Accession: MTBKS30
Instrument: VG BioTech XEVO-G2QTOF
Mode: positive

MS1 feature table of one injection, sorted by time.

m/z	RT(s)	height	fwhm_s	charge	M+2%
255.230	664	5.0e2	2	-	-
136.020	664	3.8e2	2	-	-
297.247	664	3.1e2	1	-	-
112.017	664	3.4e2	1	-	-
158.152	664	2.9e2	0	-	-
237.222	664	2.9e2	1	-	-
254.153	664	4.7e2	1	-	-
153.126	664	4.1e2	2	-	-
335.208	664	2.9e2	1	-	-
153.139	664	3.7e2	1	-	-
110.018	665	3.8e2	2	-	-
187.128	665	3.5e2	2	-	-
315.254	665	3.0e2	2	-	-
146.980	665	7.1e2	6	-	-
153.134	665	4.1e2	1	-	-
142.098	665	3.3e2	2	-	-
611.321	665	4.3e2	2	-	-
284.261	665	3.1e2	1	-	-
124.089	665	5.2e2	1	-	-
297.242	665	4.9e2	5	-	-
268.079	665	3.7e2	1	-	-
170.095	665	3.5e2	2	-	-
235.181	665	2.9e2	2	-	-
293.210	666	3.3e2	4	-	-
251.184	666	3.2e2	5	-	-
184.988	666	3.0e2	1	-	-
611.306	666	3.2e2	1	-	-
265.254	666	2.9e2	1	-	-
185.115	666	2.9e2	1	-	-
189.959	666	3.6e2	1	-	-
377.232	666	3.4e2	3	-	-
184.127	666	2.9e2	0	-	-
100.075	666	4.2e2	1	-	-
142.096	666	3.9e2	2	-	-
255.230	666	3.0e2	1	-	-
354.409	666	3.1e2	2	-	-
295.226	666	4.5e2	2	-	-
254.153	666	3.3e2	2	-	-
265.250	667	6.3e2	1	-	-
155.108	667	3.1e2	1	-	-
